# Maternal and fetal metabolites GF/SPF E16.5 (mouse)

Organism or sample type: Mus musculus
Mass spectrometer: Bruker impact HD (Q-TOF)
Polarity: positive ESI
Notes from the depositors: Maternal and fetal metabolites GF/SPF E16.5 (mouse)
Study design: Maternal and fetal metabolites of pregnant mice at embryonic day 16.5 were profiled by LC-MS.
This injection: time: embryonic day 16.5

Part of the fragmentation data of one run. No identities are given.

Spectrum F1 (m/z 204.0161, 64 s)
98.975 (999), 132.958 (168), 139.996 (258), 144.981 (277), 145.002 (138), 156.972 (213), 158.996 (198), 176.985 (337), 177.005 (494), 195.015 (453)

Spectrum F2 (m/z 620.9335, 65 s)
136.059 (473), 137.054 (209), 176.810 (203), 188.065 (221), 269.942 (311), 540.004 (281), 558.017 (203), 560.912 (909), 561.903 (245), 620.937 (999)

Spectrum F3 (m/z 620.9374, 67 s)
125.993 (252), 136.058 (663), 393.962 (480), 407.853 (259), 415.992 (320), 447.900 (305), 503.505 (267), 526.454 (320), 560.911 (999), 620.943 (412)

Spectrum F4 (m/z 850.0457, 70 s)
239.050 (61), 245.933 (89), 471.954 (71), 591.064 (67), 676.000 (118), 676.998 (75), 808.000 (999), 808.081 (61), 808.996 (300), 850.038 (195)

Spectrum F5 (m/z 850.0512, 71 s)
299.921 (51), 326.910 (49), 528.680 (55), 543.950 (103), 675.979 (137), 777.891 (46), 788.769 (48), 807.999 (999), 809.000 (141), 850.047 (401)

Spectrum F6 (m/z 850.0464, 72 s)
175.002 (84), 189.092 (73), 236.955 (109), 349.987 (71), 617.409 (82), 695.986 (71), 807.998 (999), 808.962 (87), 808.998 (186), 850.053 (369)

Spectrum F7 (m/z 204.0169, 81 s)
98.975 (945), 143.997 (220), 158.008 (423), 158.999 (639), 162.988 (306), 176.978 (301), 177.005 (999), 181.027 (225), 195.015 (166), 204.019 (243)

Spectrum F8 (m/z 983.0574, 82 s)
220.837 (55), 433.939 (58), 473.940 (51), 634.833 (50), 655.777 (50), 677.980 (87), 789.994 (103), 922.009 (999), 922.996 (147), 924.006 (66)

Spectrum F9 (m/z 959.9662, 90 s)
242.095 (59), 396.187 (59), 567.750 (66), 783.208 (61), 830.661 (85), 922.000 (82), 929.695 (97), 957.959 (132), 958.010 (118), 959.967 (999)

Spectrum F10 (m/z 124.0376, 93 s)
84.956 (35), 113.964 (21), 115.975 (57), 119.018 (38), 124.039 (999)

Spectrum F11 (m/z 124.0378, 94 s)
78.030 (119), 80.049 (201), 97.992 (59), 124.037 (999)

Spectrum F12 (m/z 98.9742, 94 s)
97.970 (42), 98.059 (25), 98.949 (23), 98.974 (999), 99.008 (11)
